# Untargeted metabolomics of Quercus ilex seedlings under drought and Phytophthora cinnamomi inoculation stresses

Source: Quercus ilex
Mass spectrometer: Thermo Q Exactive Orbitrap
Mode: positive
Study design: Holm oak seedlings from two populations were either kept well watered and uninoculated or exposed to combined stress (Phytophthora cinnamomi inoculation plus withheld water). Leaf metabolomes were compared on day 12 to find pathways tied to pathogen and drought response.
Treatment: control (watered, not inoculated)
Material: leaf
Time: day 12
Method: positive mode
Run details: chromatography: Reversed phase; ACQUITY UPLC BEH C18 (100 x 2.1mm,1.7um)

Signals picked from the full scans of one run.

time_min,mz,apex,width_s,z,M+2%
1.17,201.0731,3.5e6,11,1,-
1.17,102.9701,2.0e6,6,-,-
1.19,170.0810,3.3e6,11,1,-
1.19,223.9795,2.2e6,6,-,-
1.19,210.0734,1.4e6,11,-,-
1.23,935.0778,1.9e6,6,1,19
1.23,220.0813,1.8e6,10,-,-
1.24,129.0544,7.8e6,8,-,-
1.24,221.0918,2.2e6,8,1,-
1.29,131.0701,2.7e6,12,1,-
1.32,289.0891,2.1e6,12,1,-
1.32,275.1098,1.6e6,12,1,-
1.32,303.1047,1.4e6,10,1,-
1.32,284.1337,1.2e6,11,-,-
1.34,102.9701,1.9e6,11,-,-
1.35,113.0595,1.2e6,24,-,-
1.35,153.0520,1.1e6,8,-,-
1.37,227.0911,3.1e6,13,1,-
1.37,333.1152,1.8e6,9,1,-
1.37,85.0646,1.4e6,11,-,-
1.38,157.0494,1.5e6,83,-,-
1.39,867.2122,1.9e6,9,1,16
1.42,206.1021,1.5e6,11,-,-
1.43,163.0863,1.1e6,7,-,-
1.46,159.1126,1.4e6,13,1,-
1.52,286.0918,5.1e6,10,1,-
1.52,158.0810,1.3e6,11,1,-
1.53,166.0496,5.9e6,7,1,-
1.53,100.1119,1.2e6,7,-,-
1.54,229.0315,1.1e6,12,-,-
1.56,298.0918,1.6e6,10,1,-
1.59,172.0965,1.2e6,13,1,-
1.60,153.0179,2.6e6,10,1,-
1.60,367.0631,1.5e6,8,1,-
1.61,383.1443,2.5e6,15,1,-
1.64,129.0544,6.4e6,3,-,-
1.64,116.9857,2.5e6,102,-,-
1.65,156.0653,3.7e6,8,1,-
1.67,102.9701,2.0e6,18,-,-
1.71,595.1439,4.6e6,28,1,8
1.74,141.0520,1.8e6,7,-,-
1.76,129.0544,6.4e6,7,-,-
1.76,244.2016,1.7e6,9,1,-
1.78,120.9806,1.0e6,16,-,-
1.79,144.0653,1.6e6,11,-,-
1.82,399.1256,3.0e6,9,1,-
1.82,179.0700,2.1e6,20,1,-
1.82,394.1703,1.8e6,8,1,-
1.82,167.0700,1.4e6,21,1,-
1.85,137.0595,2.8e6,11,1,-
1.85,171.0650,1.2e6,20,-,-
1.87,139.0388,3.0e6,42,-,-
1.89,305.0652,2.9e6,17,1,-
1.89,172.9921,1.0e6,122,-,-
1.89,187.0078,9.9e5,159,-,-
1.90,129.0544,5.8e6,7,-,-
1.93,390.1389,1.3e6,17,1,-
1.94,172.9768,7.4e6,136,1,-
1.98,129.0544,5.5e6,8,-,-
1.98,319.0996,2.0e6,11,1,-
1.98,314.1441,1.3e6,16,1,-
1.98,173.0808,1.1e6,12,-,-
2.00,120.9660,1.0e6,119,-,-
2.02,113.9635,1.5e6,136,-,-
2.04,159.0129,3.0e6,159,-,-
2.04,111.0231,1.4e6,144,-,-
2.04,144.9973,1.1e6,125,-,-
2.05,303.1047,1.7e6,15,1,-
2.06,139.0752,1.2e6,12,-,-
2.11,131.9502,1.2e6,142,-,-
2.13,129.0544,5.6e6,11,-,-
2.13,229.9270,2.1e6,101,-,-
2.13,177.9556,1.9e6,111,-,-
2.17,149.9608,7.5e6,121,-,-
2.19,145.0857,4.8e6,11,1,-
2.19,167.0675,3.3e6,11,1,-
2.19,127.0752,1.7e6,11,1,-
2.19,328.1387,1.1e6,16,1,-
2.21,116.9717,1.0e6,138,-,-
2.24,197.0807,4.4e6,10,1,-
2.24,167.9713,2.2e6,109,-,-
2.24,184.9853,1.8e6,151,-,-
2.24,161.9693,1.7e6,141,-,-
2.24,227.0911,1.7e6,12,1,-
2.24,149.0023,1.6e6,273,-,-
2.24,424.1808,1.2e6,9,1,-
2.24,124.0755,9.9e5,11,-,-
2.26,181.9869,4.1e6,162,-,-
2.26,209.0806,2.8e6,23,1,-
2.26,327.0706,2.5e6,7,1,-
2.26,429.1362,2.2e6,9,1,-
2.26,102.9701,2.2e6,90,-,-
2.26,120.9807,1.2e6,78,-,-
2.34,116.9857,2.6e6,6,-,-
2.38,115.0388,9.9e5,5,-,-
2.41,385.1124,1.3e6,6,1,-
2.43,116.9857,3.2e6,5,-,-
2.43,153.0180,1.3e6,17,-,-
2.45,171.0285,2.0e6,27,-,-
2.45,161.9811,1.4e6,167,-,-
2.52,200.0916,9.0e6,11,1,-
2.54,153.0545,2.6e6,7,1,-
2.54,203.1388,2.3e6,16,1,-
2.54,333.1152,1.9e6,11,1,-
2.57,137.0596,2.6e6,7,1,-
2.57,112.0755,1.9e6,14,1,-
2.58,180.0629,9.0e6,13,1,-
2.58,175.0363,4.0e6,7,1,-
2.58,185.0417,3.4e6,7,1,-
2.58,123.0439,3.1e6,8,1,-
2.58,140.0704,1.1e6,16,-,-
2.58,170.0809,1.1e6,7,-,-
2.58,116.0704,1.1e6,16,-,-
2.60,113.0595,5.4e6,7,1,-
2.60,153.0520,3.1e6,7,1,-
2.60,131.0701,1.1e6,8,-,-
2.61,104.9632,2.5e6,168,-,-
2.62,355.0995,1.3e6,9,1,-
2.62,341.1202,1.0e6,4,-,-
2.64,171.0651,1.4e6,11,1,-
2.64,342.1155,1.2e6,14,1,-
2.67,177.9920,1.6e6,162,-,-
2.68,303.0860,6.4e6,6,1,-
2.69,347.1308,1.6e6,8,1,-
2.71,157.0833,2.1e6,6,-,-
2.72,281.1064,4.5e6,5,1,4
2.72,242.0995,1.3e6,7,1,-
2.72,141.0544,1.0e6,8,-,-
2.73,404.1543,1.7e6,8,1,-
2.75,200.0915,1.2e6,7,-,-
2.76,817.1085,1.2e6,5,1,-
2.79,471.0189,1.0e6,9,1,-
2.82,437.1073,7.4e6,8,1,4
2.82,453.1385,1.9e6,6,1,-
2.82,177.0656,1.6e6,7,1,-
2.82,459.0892,1.4e6,8,1,-
2.82,301.0915,1.3e6,7,1,-
2.83,134.9963,2.2e6,49,-,-
2.83,303.1047,1.4e6,7,1,-
2.84,443.1589,1.8e6,4,1,-
2.84,407.1519,1.3e6,8,1,17
2.87,482.1287,6.9e6,9,1,-
2.87,313.0550,5.9e6,9,1,-
2.87,487.0841,3.7e6,9,1,4
2.87,465.1022,2.4e6,9,1,-
2.87,447.0916,2.0e6,9,1,-
2.89,421.0759,2.5e6,5,1,-
2.89,753.1652,2.4e6,5,1,10
2.89,770.1918,1.9e6,5,1,11
2.89,217.1042,1.3e6,7,-,-
2.89,775.1473,1.2e6,6,1,-
2.90,169.0493,4.9e6,6,1,-
2.90,171.0650,1.3e6,5,-,-
2.90,407.0966,1.2e6,8,1,-
2.91,145.0857,6.7e6,5,1,-
2.91,167.0675,4.0e6,5,1,-
2.91,127.0752,2.6e6,5,1,-
2.91,190.1435,1.1e6,5,-,-
2.96,213.0755,1.7e6,5,1,-
2.96,225.0390,1.3e6,7,1,-
2.97,322.0917,2.2e6,7,1,-
2.98,163.0387,9.9e5,7,-,-
3.00,303.1048,4.4e6,6,1,-
3.00,298.1494,2.3e6,5,1,-
3.00,326.1806,1.3e6,5,-,-
3.01,185.0780,1.4e6,6,-,-
3.01,391.1018,1.1e6,7,1,-
3.02,157.0833,6.3e6,5,1,-
3.02,368.0971,2.8e6,7,1,-
3.02,217.0969,1.9e6,6,1,-
3.02,539.1865,1.1e6,7,1,-
3.02,150.9686,1.0e6,210,-,-
3.04,377.1413,1.0e6,10,1,-
3.05,404.1547,6.1e6,5,1,2
3.05,129.0544,4.6e6,109,-,-
3.05,102.1276,2.2e6,5,-,-
3.05,332.1336,2.0e6,5,1,-
3.05,440.1335,1.8e6,4,1,-
3.07,134.9963,2.6e6,24,-,-
3.07,384.1145,1.2e6,5,-,-
3.07,258.1810,1.1e6,5,-,-
3.07,280.1629,9.9e5,5,-,-
3.08,591.1491,2.2e6,7,1,-
3.09,421.1124,2.5e6,9,1,-
3.09,577.1335,1.6e6,8,1,-
3.09,129.1020,9.9e5,5,-,-
3.11,601.1310,3.1e6,7,1,7
3.11,457.0736,1.7e6,7,1,-
3.11,427.1018,1.5e6,7,1,-
3.11,127.1116,1.4e6,5,-,-
3.11,151.0388,1.3e6,7,-,-
3.12,330.1179,2.4e6,4,1,-
3.14,452.1181,2.5e6,6,1,-
3.14,867.2120,1.9e6,7,1,17
3.14,209.0893,1.5e6,6,-,-
3.14,229.1068,1.0e6,8,-,-
3.15,465.1022,3.7e6,6,1,-
3.15,283.0445,1.6e6,6,1,-
3.16,272.1965,5.3e6,5,1,-
3.16,146.0598,2.9e6,4,-,-
3.16,367.1495,2.8e6,7,1,-
3.16,159.0914,2.1e6,4,1,-
3.16,144.0806,1.5e6,5,-,-
3.16,118.0649,1.4e6,4,-,-
3.16,132.0806,1.2e6,5,-,-
3.18,115.0752,1.4e6,6,-,-
3.18,589.2020,1.2e6,4,1,-
3.19,231.1700,3.5e6,5,1,-
3.19,407.0944,3.2e6,4,1,-
3.19,385.1123,2.5e6,5,1,-
3.19,402.1390,2.2e6,5,1,-
3.19,253.1519,1.4e6,5,1,-
3.19,337.0913,1.3e6,5,1,-
3.19,141.0544,1.2e6,5,-,-
3.19,334.1281,1.1e6,5,1,-
3.19,303.0859,1.0e6,6,-,-
3.21,674.2224,2.4e6,9,1,10
3.21,226.1910,2.0e6,5,-,-
3.21,474.1725,1.5e6,5,1,-
3.21,430.1702,1.1e6,6,1,-
3.22,421.1675,4.6e6,6,1,-
3.22,245.1492,1.7e6,5,-,-
3.22,443.1153,1.6e6,4,-,-
3.22,204.0864,1.1e6,4,-,-
3.22,158.0810,1.0e6,5,-,-
3.23,374.1440,2.2e6,5,1,-
3.25,102.0912,7.4e6,4,1,-
3.25,285.0942,1.6e6,4,-,-
3.25,95.0853,1.3e6,6,-,-
3.26,192.0653,3.3e6,3,-,-
3.26,155.0337,1.0e6,7,-,-
3.27,601.1308,6.4e6,5,1,7
3.27,347.1308,2.5e6,5,1,-
3.27,156.1017,2.4e6,4,-,-
3.27,577.1334,2.2e6,6,-,-
3.27,578.1397,1.7e6,7,-,-
3.27,245.0441,1.4e6,6,1,-
3.27,245.1857,1.3e6,4,-,-
3.27,567.1816,1.1e6,5,1,-
3.29,234.2061,3.0e6,4,1,-
3.29,539.1865,1.6e6,8,-,-
3.30,211.1302,5.7e6,4,1,-
3.30,206.1749,4.1e6,4,1,-
3.30,188.1642,2.8e6,4,-,-
3.30,107.0854,1.8e6,5,-,-
3.30,109.1010,1.4e6,5,-,-
3.30,171.1377,1.4e6,4,-,-
3.30,465.1573,1.1e6,4,1,-
3.33,157.0833,5.9e6,4,-,-
3.33,135.1014,2.5e6,4,-,-
3.33,418.1681,2.1e6,5,1,-
3.33,247.0598,1.9e6,4,1,-
3.34,361.1101,6.0e6,4,1,-
3.34,356.1547,1.6e6,4,1,-
3.34,169.1221,1.1e6,5,-,-
3.34,227.1249,1.1e6,5,-,-
3.34,384.1859,1.1e6,4,-,-
3.36,185.0779,2.8e6,4,-,-
3.36,753.1654,1.7e6,5,1,16
3.37,144.0806,4.3e6,4,-,-
3.37,161.1071,1.1e6,3,-,-
3.39,374.1440,1.6e6,4,-,-
3.40,251.0887,7.5e6,3,1,-
3.40,333.1152,3.4e6,4,1,15
3.40,211.0963,1.6e6,3,-,-
3.40,102.9700,1.6e6,147,-,-
3.40,229.1068,1.4e6,4,-,-
3.40,391.1569,1.3e6,5,1,-
3.40,328.1598,1.2e6,4,-,-
3.40,127.1115,1.2e6,3,-,-
3.41,137.0595,2.3e6,7,1,-
3.41,243.0858,1.8e6,4,-,-
3.43,311.1597,3.0e6,6,1,-
3.43,134.9963,2.9e6,8,-,-
3.43,391.1018,2.6e6,4,1,-
3.43,167.0701,1.1e6,11,-,-
3.44,307.1682,2.9e6,4,1,-
3.44,539.1864,1.7e6,5,1,-
3.44,212.0550,1.0e6,4,-,-
3.46,377.1413,2.4e6,4,1,-
3.46,421.1674,2.3e6,7,-,-
3.46,437.1072,1.5e6,9,1,-
3.47,136.0731,4.7e6,3,-,-
3.47,495.1677,4.1e6,4,1,5
3.47,427.1205,1.3e6,4,-,-
3.47,368.2274,9.9e5,7,-,-
3.48,118.9788,3.4e6,57,-,-
3.48,158.0809,2.8e6,4,-,-
3.48,140.0703,1.6e6,6,-,-
3.48,421.1123,1.4e6,4,-,-
3.48,146.0598,1.2e6,4,-,-
3.48,83.0853,1.2e6,4,-,-
3.50,324.1050,9.6e6,7,1,-
3.50,867.2118,5.1e6,4,1,17
3.50,87.0803,4.5e6,37,-,-
3.50,593.1282,2.2e6,4,1,-
3.50,725.1705,1.1e6,4,1,-
3.50,182.0809,1.0e6,6,-,-
3.50,402.1541,1.0e6,4,1,-
3.51,347.1809,3.0e6,6,1,-
3.51,548.2119,2.8e6,4,1,-
3.51,373.1828,2.4e6,7,-,-
3.51,281.0990,2.2e6,4,-,-
3.51,307.1678,2.0e6,3,-,-
3.51,200.0915,1.5e6,3,-,-
3.51,151.1115,1.1e6,8,-,-
3.52,121.0646,3.3e6,7,1,-
3.52,347.1306,1.5e6,5,-,-
3.52,102.0911,1.3e6,4,-,-
3.52,127.0751,1.1e6,5,-,-
3.54,258.1696,9.4e6,4,1,-
3.54,579.1489,9.3e6,4,1,-
3.54,674.2222,5.0e6,5,1,-
3.54,273.0755,4.5e6,4,1,-
3.54,235.0935,2.9e6,3,-,-
3.54,419.1516,2.2e6,5,-,-
3.54,634.0756,2.2e6,4,1,-
3.54,141.9584,1.4e6,216,-,-
3.54,91.4482,1.2e6,2,-,-
3.54,135.0438,1.1e6,6,-,-
3.54,207.0649,1.0e6,4,-,-
3.55,153.0543,6.8e6,5,1,-
3.55,165.0543,5.5e6,5,1,-
3.55,72.7703,2.5e6,4,-,-
3.55,455.0983,2.3e6,4,2,-
3.55,151.0387,1.6e6,6,-,-
3.55,414.2329,1.6e6,4,-,-
3.55,386.2011,1.5e6,3,-,-
3.55,408.0497,1.5e6,6,1,-
3.55,369.1750,1.4e6,4,-,-
3.55,375.0379,1.4e6,6,-,-
3.55,599.1137,1.2e6,3,-,-
3.55,327.0262,1.2e6,4,-,-
3.55,427.1010,1.1e6,4,-,-
3.55,320.1132,1.0e6,3,-,-
3.56,339.1069,7.3e6,4,1,-
3.56,361.0886,3.4e6,4,1,-
3.56,507.1677,2.4e6,8,1,-
3.56,132.9580,1.9e6,252,-,-
3.56,156.1016,1.6e6,4,-,-
3.56,212.1277,1.6e6,3,-,-
3.56,384.1646,1.5e6,4,-,-
3.56,629.1860,1.3e6,3,-,-
3.56,359.1304,1.0e6,6,-,-
3.58,227.1249,4.8e6,4,1,-
3.58,323.1096,3.3e6,4,-,-
3.58,308.1698,3.2e6,3,-,-
3.58,346.1854,2.0e6,3,-,-
3.58,187.1325,1.8e6,4,-,-
3.58,169.1220,1.4e6,8,-,-
3.58,173.9845,1.0e6,128,-,-
3.58,261.0603,1.0e6,3,-,-
3.59,285.0941,6.9e6,4,1,-
3.59,318.1543,5.0e6,4,-,-
3.59,137.0595,4.9e6,7,-,-
3.59,179.0700,3.3e6,4,1,-
3.59,261.1305,1.9e6,5,-,-
3.59,470.2013,1.8e6,4,1,-
3.59,303.1219,1.6e6,5,1,-
3.59,475.1567,1.6e6,5,1,-
3.59,460.2017,1.3e6,3,-,-
3.59,305.0651,1.3e6,3,-,-
3.59,405.1724,1.2e6,3,-,-
3.59,245.1017,1.2e6,6,1,-
3.59,185.1170,1.2e6,5,-,-
3.59,331.1017,1.2e6,4,-,-
3.59,239.1484,1.2e6,5,-,-
3.59,280.1390,1.1e6,3,-,-
3.59,443.1753,1.1e6,3,-,-
3.61,203.1275,2.9e6,4,-,-
3.61,221.1380,1.2e6,4,-,-
3.61,154.0860,1.1e6,3,-,-
3.62,415.1203,2.5e6,3,-,-
3.62,243.1199,2.1e6,4,-,-
3.63,163.0751,3.5e6,4,1,-
3.63,395.1443,3.4e6,3,1,-
3.63,131.0489,2.0e6,4,-,-
3.63,449.1411,1.5e6,3,-,-
3.63,391.1381,1.4e6,3,-,-
3.65,361.1099,3.2e6,4,1,-
3.65,548.1756,2.3e6,3,1,-
3.65,213.0755,1.2e6,7,-,-
3.65,356.1545,1.0e6,4,-,-
3.66,374.1439,3.4e6,3,1,-
3.66,133.0646,1.6e6,5,-,-
3.66,302.1230,1.5e6,3,-,-
3.66,339.1546,9.9e5,5,1,-
3.67,325.1253,2.4e6,3,-,-
3.67,435.1466,1.9e6,4,1,-
3.67,548.2115,1.2e6,4,-,-
3.67,285.1329,1.0e6,3,-,-
3.69,563.1541,5.4e6,3,1,-
3.69,581.1646,2.9e6,4,1,-
3.69,427.1568,1.9e6,3,-,-
3.69,213.1119,1.4e6,3,-,-
3.70,189.0519,6.4e6,3,-,-
3.70,357.2855,5.7e6,3,-,-
3.70,442.1490,3.1e6,3,1,-
3.70,315.0706,2.2e6,7,1,-
3.70,121.0282,1.5e6,4,-,-
